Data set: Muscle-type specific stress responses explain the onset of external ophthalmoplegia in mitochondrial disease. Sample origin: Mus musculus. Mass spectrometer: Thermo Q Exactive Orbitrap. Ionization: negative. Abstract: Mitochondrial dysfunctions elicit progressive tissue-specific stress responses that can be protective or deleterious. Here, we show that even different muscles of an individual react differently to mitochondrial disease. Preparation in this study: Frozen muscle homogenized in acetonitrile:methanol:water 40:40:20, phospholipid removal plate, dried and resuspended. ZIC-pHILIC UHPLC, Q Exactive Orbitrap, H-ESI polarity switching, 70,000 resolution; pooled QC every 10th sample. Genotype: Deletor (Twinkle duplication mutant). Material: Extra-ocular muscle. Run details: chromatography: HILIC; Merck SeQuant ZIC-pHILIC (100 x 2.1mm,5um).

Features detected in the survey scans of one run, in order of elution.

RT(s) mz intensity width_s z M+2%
424 126.996 2.0e5 17 - -
424 100.041 1.7e5 15 - -
425 61.006 4.4e6 15 - -
425 117.020 1.9e5 28 - -
425 60.022 1.7e5 17 - -
426 60.998 1.1e6 5 - -
426 179.056 1.3e5 7 - -
427 317.019 5.2e5 14 - -
427 72.993 1.1e5 9 - -
429 164.065 1.6e5 17 - -
431 119.035 4.8e5 19 - -
431 91.029 9.9e4 7 - -
433 60.989 1.1e6 9 - -
433 79.957 2.1e5 42 - -
434 62.997 4.9e6 12 - -
434 61.006 4.7e6 10 - -
434 60.998 1.3e6 8 - -
434 146.046 6.0e5 29 - -
436 129.019 2.5e6 15 - -
438 61.006 3.9e6 5 - -
438 61.005 1.9e6 7 - -
438 60.988 9.1e5 21 - -
439 60.980 4.6e6 7 - -
439 189.040 8.8e5 19 - -
439 239.140 2.4e5 20 - -
440 204.088 3.2e5 13 - -
441 61.006 4.8e6 6 - -
441 133.051 2.2e5 10 - -
444 160.098 6.3e5 16 - -
444 179.056 2.1e5 22 - -
444 169.098 1.8e5 26 - -
445 158.119 4.5e5 17 - -
445 264.109 4.5e5 15 - -
446 129.019 2.4e6 6 - -
446 202.109 5.1e5 27 - -
446 59.997 2.0e5 19 - -
446 89.002 1.1e5 6 - -
448 60.980 4.7e6 17 - -
449 297.243 1.5e5 10 - -
451 129.019 2.1e6 30 - -
452 135.066 2.1e6 110 - -
452 60.998 1.1e6 7 - -
452 115.004 9.7e5 37 - -
452 173.009 1.3e5 10 - -
454 75.009 1.9e6 19 - -
455 470.189 4.3e5 17 - -
455 185.022 3.0e5 12 - -
458 268.070 5.3e5 16 - -
458 178.072 5.3e5 15 - -
458 117.020 1.7e5 13 - -
458 157.087 1.2e5 7 - -
459 116.072 4.2e5 26 - -
459 136.028 1.7e5 14 - -
459 73.030 1.7e5 7 - -
459 199.170 1.5e5 21 - -
460 535.154 2.9e6 15 1 -
460 60.981 2.3e6 7 - -
460 384.153 3.9e5 14 - -
460 803.239 2.2e5 8 - -
461 60.010 1.7e5 8 - -
462 61.006 2.9e6 7 - -
462 147.030 2.0e5 26 - -
462 149.046 1.9e5 8 - -
463 60.980 5.1e6 7 - -
465 163.061 2.0e6 22 1 -
466 61.005 4.4e6 6 - -
466 60.998 1.3e6 21 - -
466 136.035 5.9e5 16 - -
466 162.077 3.9e5 27 - -
466 150.040 1.7e5 8 - -
467 169.098 2.4e5 27 - -
468 61.006 4.8e6 5 - -
468 148.044 2.0e6 15 - -
468 60.997 8.8e5 9 - -
468 86.025 1.8e5 14 - -
469 61.006 4.4e6 7 - -
469 467.119 6.0e5 16 1 -
469 179.056 1.8e5 12 - -
470 137.036 1.5e6 15 - -
470 337.081 2.7e5 7 - -
470 91.649 1.3e5 13 - -
472 129.092 1.8e5 33 - -
472 130.023 1.6e5 19 - -
473 220.111 1.9e5 8 - -
474 60.988 1.2e6 7 - -
474 399.083 9.0e5 13 - -
474 59.997 1.7e5 7 - -
475 111.009 1.3e5 15 - -
476 61.044 2.4e5 8 - -
476 93.046 2.0e5 5 - -
477 391.065 6.2e5 14 - -
477 213.078 2.5e5 39 - -
479 61.006 5.1e6 6 - -
479 60.989 8.4e5 12 - -
480 60.981 4.2e6 11 - -
480 60.998 8.1e5 19 - -
481 61.006 4.8e6 4 - -
482 60.999 1.3e6 7 - -
484 171.066 8.5e5 15 - -
484 127.077 2.1e5 11 - -
484 297.244 1.8e5 17 - -
484 428.142 1.2e5 7 - -
486 203.083 2.5e6 15 1 -
486 351.071 4.2e5 15 - -
487 241.217 1.8e5 9 - -
488 154.087 1.6e5 9 - -
489 152.023 3.2e5 15 - -
489 136.040 2.8e5 18 - -
489 343.054 2.3e5 15 - -
490 149.046 2.2e5 8 - -
490 179.056 2.2e5 5 - -
491 303.060 1.9e5 9 - -
494 152.996 9.4e5 16 - -
495 187.098 8.1e5 27 - -
495 201.077 3.3e5 26 - -
496 163.061 3.0e6 18 - -
496 175.072 2.0e5 12 - -
497 143.071 2.1e5 11 - -
498 84.009 5.0e5 46 - -
498 222.098 3.7e5 18 - -
500 285.271 1.7e5 11 - -
501 196.029 8.1e5 25 - -
501 164.065 2.1e5 16 - -
502 243.082 1.7e5 8 - -
503 60.997 1.4e6 5 - -
503 60.983 4.0e5 7 - -
505 105.020 4.9e5 19 - -
507 242.078 1.7e6 15 - -
507 59.025 1.4e5 7 - -
508 297.244 1.7e5 6 - -
509 86.025 1.6e5 16 - -
511 179.056 4.6e5 14 - -
511 73.030 2.3e5 19 - -
511 149.046 1.9e5 8 - -
514 243.062 6.7e5 12 - -
515 166.054 1.4e6 171 - -
515 166.018 3.3e5 19 - -
517 87.045 2.6e5 48 - -
518 119.035 1.8e5 12 - -
520 116.072 4.0e6 15 1 -
520 222.098 3.5e5 5 - -
521 270.946 2.6e5 11 - -
521 90.972 2.3e5 49 - -
522 140.919 3.4e5 12 - -
522 142.917 2.8e5 19 - -
523 59.025 1.6e5 12 - -
524 315.002 3.4e5 12 - -
524 272.944 2.5e5 16 - -
524 59.997 2.0e5 11 - -
525 233.078 2.7e5 14 - -
527 60.981 2.8e6 6 - -
527 60.980 2.5e6 7 - -
527 60.987 7.4e5 9 - -
527 128.072 2.4e5 8 - -
528 60.988 1.4e6 16 - -
528 78.919 7.2e5 20 - -
528 91.649 1.3e5 12 - -
529 80.917 9.4e5 20 - -
529 71.014 2.5e5 18 - -
530 784.154 3.8e5 11 - -
530 192.023 2.0e5 9 - -
530 86.025 1.9e5 15 - -
531 115.077 3.7e5 29 - -
531 62.013 2.9e5 99 - -
531 165.041 2.5e5 28 - -
531 213.078 2.1e5 8 - -
531 136.033 1.3e5 16 - -
532 352.065 3.2e5 6 - -
532 215.092 3.0e5 13 - -
534 61.006 4.0e6 7 - -
535 135.030 2.3e6 21 - -
535 60.010 2.8e5 11 - -
535 391.571 2.6e5 12 - -
535 199.170 2.2e5 26 - -
537 168.078 5.2e5 13 - -
537 241.217 1.6e5 16 - -
538 60.988 1.9e6 12 - -
538 60.997 1.4e6 7 - -
538 72.009 1.4e5 9 - -
542 213.078 2.2e5 22 - -
542 89.023 1.9e5 9 - -
542 91.649 1.7e5 23 - -
543 252.066 2.0e5 19 - -
543 103.015 1.9e5 12 - -
544 586.097 2.8e5 7 - -
547 60.980 3.2e6 6 - -
547 60.988 1.8e6 6 - -
547 60.990 1.6e6 7 - -
548 151.061 5.5e5 15 - -
548 60.021 2.9e5 21 - -
549 61.006 3.5e6 11 - -
549 114.056 1.4e6 16 - -
550 62.013 2.6e5 44 - -
550 129.092 1.8e5 7 - -
550 119.035 1.4e5 8 - -
551 187.038 8.3e5 16 - -
551 283.068 4.5e5 9 - -
554 209.067 3.2e5 14 - -
555 189.035 2.8e5 16 - -
555 187.109 2.3e5 8 - -
